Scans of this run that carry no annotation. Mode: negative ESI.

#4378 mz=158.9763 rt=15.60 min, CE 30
# Product m/z;norm. int. %
57.0344;4
97.0669;10
115.9217;100
116.9219;4
130.9846;4

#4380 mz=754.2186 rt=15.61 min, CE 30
# Product m/z;norm. int. %
67.0835;7
68.0544;8
68.9764;7
80.1141;8
115.9219;100
140.1849;7
143.9196;7
158.9764;10
220.9082;7
255.2327;12
285.9238;8
304.2282;7
384.8904;9
402.2070;7

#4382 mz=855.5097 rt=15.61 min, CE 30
# Product m/z;norm. int. %
61.9882;13
78.9594;12
99.8755;8
152.9966;50
155.0327;9
180.7898;8
192.8220;8
227.8188;9
241.0118;87
253.2176;100
259.2434;8
303.2329;77
312.7784;8
329.2501;10
374.4479;8
389.2099;11
621.4584;10
729.7768;10

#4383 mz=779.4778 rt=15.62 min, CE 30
# Product m/z;norm. int. %
152.9967;35
175.2040;22
203.1155;22
227.2024;44
232.2243;22
241.0119;100
253.2176;81
262.9166;22
281.2481;44
346.6643;21
389.2081;34
516.1599;21
621.5414;25
633.1917;21
650.1915;22
667.2937;22
692.4911;26
695.9014;23

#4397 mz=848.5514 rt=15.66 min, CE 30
# Product m/z;norm. int. %
168.0440;12
224.0703;4
257.2274;5
277.2173;55
279.2331;100
280.2371;5
301.2176;18
303.2331;62

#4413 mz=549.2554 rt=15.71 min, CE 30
# Product m/z;norm. int. %
89.0152;73
108.8831;80
113.8571;77
119.9712;80
155.8088;100
199.0092;71
212.2471;88
306.6902;73
315.1937;74
382.3410;81
429.4034;81
433.9557;79

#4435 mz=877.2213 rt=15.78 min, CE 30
# Product m/z;norm. int. %
71.9045;6
89.0000;6
89.1173;5
91.0228;75
112.9865;6
165.0416;44
181.9529;6
203.9758;7
223.0287;100
291.8969;7
448.1519;6
599.9188;5
630.2344;6
657.2590;7
725.0321;6

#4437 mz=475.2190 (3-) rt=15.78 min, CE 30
# Product m/z;norm. int. %
112.9867;100
114.6152;58
125.2300;58
145.0512;55
151.1104;51
154.8862;59
213.9725;61
265.3995;48
295.4881;70
350.9467;73
388.5578;59
968.9961;67
1038.7039;73
1140.5665;76
1178.0798;65
1330.7578;70
1408.5474;71
1423.9825;90

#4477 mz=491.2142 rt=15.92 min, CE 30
# Product m/z;norm. int. %
85.0808;68
87.0093;100
118.1417;67
127.0410;96
133.0946;78
168.2187;59
169.7956;75
230.8209;79
354.6674;80

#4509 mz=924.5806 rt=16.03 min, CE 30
# Product m/z;norm. int. %
69.0152;13
69.0172;5
168.0439;15
224.0699;10
229.1964;5
283.2432;24
285.2585;10
327.2334;30
329.2488;100
330.2523;7

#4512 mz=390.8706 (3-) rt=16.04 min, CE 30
# Product m/z;norm. int. %
87.0094;16
97.2595;6
97.2629;17
99.0461;10
99.9269;18
115.9215;18
144.9243;33
158.9400;8
173.9268;30
200.8594;11
202.9296;100
266.9863;14
286.9926;12
306.8858;11
344.8652;4
362.8765;8

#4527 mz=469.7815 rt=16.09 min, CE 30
# Product m/z;norm. int. %
62.8936;82
85.9022;61
112.9867;93
113.0255;97
227.7903;83
244.0318;63
252.2036;69
283.7998;90
296.2181;71
305.0016;100
315.2171;68
452.9253;93
463.0451;98

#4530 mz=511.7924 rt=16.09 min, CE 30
# Product m/z;norm. int. %
54.9926;42
61.9882;100
63.9192;44
70.0365;40
73.0399;38
146.9394;51
173.9270;65
190.9292;63
244.3058;60
247.2825;44
320.3483;48
449.1817;46

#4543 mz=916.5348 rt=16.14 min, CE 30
# Product m/z;norm. int. %
112.9867;100

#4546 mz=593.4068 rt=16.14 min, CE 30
# Product m/z;norm. int. %
95.0465;77
117.9990;84
260.9387;68
280.9189;100
282.0748;68
325.9200;79
401.7715;74
406.3229;92
430.2577;77
468.4922;99
566.0541;73

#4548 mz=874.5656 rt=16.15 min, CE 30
# Product m/z;norm. int. %
60.9213;5
172.9895;6
224.0696;7
257.2281;9
301.2169;41
303.2332;100
305.2494;50
405.4801;6
543.8822;6
552.7246;6
625.0037;6
784.8364;7
824.2712;7
847.4667;7

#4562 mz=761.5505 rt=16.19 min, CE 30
# Product m/z;norm. int. %
78.9594;29
168.0439;100
701.5276;26

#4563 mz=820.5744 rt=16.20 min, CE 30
# Product m/z;norm. int. %
152.9966;6
271.2278;37
281.2487;100
283.2641;14

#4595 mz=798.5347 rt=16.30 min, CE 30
# Product m/z;norm. int. %
68.9117;89
68.9137;42
116.0150;10
143.8516;10
168.0439;10
224.0697;12
227.2021;45
235.9446;9
249.1878;8
251.2007;19
253.2174;100
277.2173;100
279.2326;34
281.2489;18
303.2332;62
340.1279;12
362.3616;10
448.7927;10

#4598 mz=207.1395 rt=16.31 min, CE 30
# Product m/z;norm. int. %
118.9939;10
162.9837;42
163.0042;5
166.9935;4
186.9992;7
207.1395;100

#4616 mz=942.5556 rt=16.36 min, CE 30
# Product m/z;norm. int. %
112.9867;100

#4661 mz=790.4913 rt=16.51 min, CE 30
# Product m/z;norm. int. %
112.9867;100

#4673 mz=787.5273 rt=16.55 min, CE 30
# Product m/z;norm. int. %
112.9867;100

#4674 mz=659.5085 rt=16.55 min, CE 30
# Product m/z;norm. int. %
78.9594;39
168.0439;100
659.5150;42

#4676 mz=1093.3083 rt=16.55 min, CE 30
# Product m/z;norm. int. %
153.9226;77
165.2122;81
184.0789;89
188.1029;88
219.9797;82
228.0003;85
272.2337;94
499.9699;80
504.8425;83
617.5720;84
623.6344;86
635.2338;100
1038.6344;83

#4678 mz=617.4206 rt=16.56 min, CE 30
# Product m/z;norm. int. %
78.9594;29
96.9706;11
152.9967;69
199.1708;12
227.2021;100
253.2176;77
281.2483;10

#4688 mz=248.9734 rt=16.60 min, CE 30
# Product m/z;norm. int. %
112.9868;2
205.0468;1
248.9734;100

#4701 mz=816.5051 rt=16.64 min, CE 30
# Product m/z;norm. int. %
112.9867;100

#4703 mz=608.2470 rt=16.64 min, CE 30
# Product m/z;norm. int. %
283.2643;100

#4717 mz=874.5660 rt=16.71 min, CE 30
# Product m/z;norm. int. %
87.0095;7
118.8452;7
128.9449;6
162.1657;7
167.8043;7
222.1835;8
224.0691;10
279.2330;100
280.2366;7
298.1743;6
303.2331;82
327.2327;10
346.6858;6
357.4140;8
434.4413;7
474.6607;8
537.3950;6
778.4089;8

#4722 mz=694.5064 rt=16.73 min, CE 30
# Product m/z;norm. int. %
227.2020;5
255.2332;100
396.2522;7

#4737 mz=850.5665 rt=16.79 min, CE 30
# Product m/z;norm. int. %
78.9594;4
168.0441;10
224.0698;6
253.2174;73
279.2330;100
303.2331;27
329.2488;63
330.2527;5

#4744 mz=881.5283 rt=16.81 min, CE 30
# Product m/z;norm. int. %
78.9594;7
112.9868;100
152.9969;6
227.7845;5
241.0121;26
255.2333;20
279.2325;7
283.2438;6
303.2330;7
327.2343;5
466.0736;4
496.3897;4
513.7814;4
685.5311;7
714.6172;4
879.1016;4

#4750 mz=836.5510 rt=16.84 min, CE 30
# Product m/z;norm. int. %
241.2176;100
327.2328;10

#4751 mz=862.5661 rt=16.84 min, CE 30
# Product m/z;norm. int. %
267.2328;100
283.2437;7
327.2332;10

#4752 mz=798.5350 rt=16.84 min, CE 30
# Product m/z;norm. int. %
69.0322;11
69.0556;78
69.0577;45
89.0774;10
184.1568;10
245.9238;12
249.1861;58
253.2178;19
255.2334;13
281.2484;100
303.2335;61
348.6852;12
626.2969;12
727.7344;12
770.1974;12

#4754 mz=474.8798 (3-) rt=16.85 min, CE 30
# Product m/z;norm. int. %
99.0462;78
112.9868;100
116.4483;66
141.2645;68
145.0515;76
190.6800;64
193.0057;62
215.0219;64
229.7333;65
584.3463;65
589.2195;66
625.2571;60
689.0635;69
812.9368;84
968.2661;61
1008.2023;72
1077.0640;67
1333.6564;77

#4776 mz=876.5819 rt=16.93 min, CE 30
# Product m/z;norm. int. %
279.2330;100
280.2365;5
329.2489;32

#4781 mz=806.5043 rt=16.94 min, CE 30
# Product m/z;norm. int. %
77.0123;4
78.9593;51
82.0277;5
96.9707;8
98.0938;4
152.9967;100
154.8644;4
202.0462;5
227.8626;4
255.2331;95
283.2433;23
327.2337;60
391.2271;6
418.7845;4
463.2263;5
740.1899;6

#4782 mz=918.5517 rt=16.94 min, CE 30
# Product m/z;norm. int. %
112.9867;100
586.7139;4

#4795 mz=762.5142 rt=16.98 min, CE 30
# Product m/z;norm. int. %
69.0951;32
204.2548;4
253.2174;100
258.2283;4
279.2332;7
329.2483;24
395.9960;4
398.7152;4
478.0645;5

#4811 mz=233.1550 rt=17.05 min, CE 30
# Product m/z;norm. int. %
83.0507;2
233.1550;100

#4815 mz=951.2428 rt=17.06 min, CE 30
# Product m/z;norm. int. %
74.9909;5
91.0229;100
93.0021;15
149.0105;23
165.0416;93
223.0288;93
228.2450;5
297.0483;5
457.8983;4
524.9708;5

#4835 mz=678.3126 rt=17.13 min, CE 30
# Product m/z;norm. int. %
54.9214;79
94.0625;71
95.9042;82
119.0650;74
128.9062;81
158.8374;72
370.3792;80
557.5099;99
615.3819;100
646.5016;87

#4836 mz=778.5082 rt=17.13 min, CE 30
# Product m/z;norm. int. %
59.0136;11
78.9593;54
97.0506;5
140.0128;63
154.9259;5
196.0385;12
214.0493;9
253.2173;100
255.2335;7
283.2429;41
327.2334;33
488.5541;5
510.9602;5
514.9933;6
538.1359;5

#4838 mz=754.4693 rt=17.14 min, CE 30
# Product m/z;norm. int. %
253.2173;100

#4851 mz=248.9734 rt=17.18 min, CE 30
# Product m/z;norm. int. %
103.9213;1
112.9867;6
228.9899;1
248.9734;100

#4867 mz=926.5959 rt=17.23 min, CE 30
# Product m/z;norm. int. %
168.0439;14
227.8289;6
229.1966;5
283.2428;31
327.2331;49
329.2485;6
331.2646;100
556.3422;4

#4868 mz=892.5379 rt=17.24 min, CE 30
# Product m/z;norm. int. %
112.9867;100

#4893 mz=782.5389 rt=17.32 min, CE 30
# Product m/z;norm. int. %
58.9953;5
62.9506;6
86.8725;6
143.0137;6
192.0575;6
303.2334;100
363.2709;6
427.7417;6
436.2833;10
499.6084;7
746.3011;7

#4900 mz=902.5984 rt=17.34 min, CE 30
# Product m/z;norm. int. %
168.0441;7
285.2592;7
305.2488;100
329.2489;63

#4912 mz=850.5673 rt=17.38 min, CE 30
# Product m/z;norm. int. %
135.8592;6
136.1037;6
168.0441;12
224.0700;27
253.2174;57
255.2331;56
257.2277;14
279.2330;69
281.2489;100
301.2178;84
302.2201;6
303.2330;77
329.2491;42
526.8068;7
586.8511;7
596.9911;7
603.3690;7
842.8367;8

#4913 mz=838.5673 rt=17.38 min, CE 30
# Product m/z;norm. int. %
224.0697;6
239.9941;4
241.2178;60
267.2328;100
303.2332;72

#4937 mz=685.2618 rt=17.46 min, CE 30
# Product m/z;norm. int. %
61.9882;100
97.2621;5

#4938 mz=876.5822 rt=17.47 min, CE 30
# Product m/z;norm. int. %
168.0440;6
279.2329;71
280.2358;4
281.2491;4
301.2176;6
303.2334;100
305.2488;79
307.2645;16
329.2487;19
411.4698;5
617.9521;5
723.0723;4
761.6985;6
775.1689;4
874.3960;4

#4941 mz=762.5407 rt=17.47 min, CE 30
# Product m/z;norm. int. %
140.0127;6
168.0439;7
196.0387;4
227.2022;100
241.2177;60
253.2175;52
257.2274;5
267.2329;77
279.2331;26
281.2488;24
301.2176;12
303.2332;29

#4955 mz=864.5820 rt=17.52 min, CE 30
# Product m/z;norm. int. %
168.0439;4
267.2329;100
285.2586;9
329.2489;72

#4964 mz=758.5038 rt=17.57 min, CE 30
# Product m/z;norm. int. %
78.9594;24
152.9967;47
253.2175;44
281.2487;100
417.2415;16
435.2529;10

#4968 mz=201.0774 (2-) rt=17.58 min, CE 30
# Product m/z;norm. int. %
57.0344;20
59.0137;21
75.0090;4
83.0508;5
87.0094;100
99.0462;14
103.0046;17
113.0618;28
127.0411;16
129.0571;4
139.0775;11
139.1139;36
143.0360;4
157.0879;19
180.9927;9
183.0670;9
183.1034;25
201.0775;86

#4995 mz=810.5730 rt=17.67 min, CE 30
# Product m/z;norm. int. %
78.9594;40
129.9063;5
152.9967;57
154.0003;5
255.2331;63
256.2368;67
257.2396;7
259.2430;8
281.2482;11
290.7838;5
303.2332;100
304.2356;6
329.2485;65
330.2526;6
392.2299;9
438.2994;7
464.3123;8
762.6971;6

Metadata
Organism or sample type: Homo sapiens
Acquired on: Thermo Q Exactive Orbitrap
Run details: material: pancreatic cancer cells; extract: methanol/MTBE/water lipid extraction (upper MTBE phase); strain: MiaPaCa-2; chromatography: Reversed phase; Cadenza CD-C18 HPLC column (3.0 μm) 2.0 mm i.d. x 150 mm length (Imtakt, CD025)
Title: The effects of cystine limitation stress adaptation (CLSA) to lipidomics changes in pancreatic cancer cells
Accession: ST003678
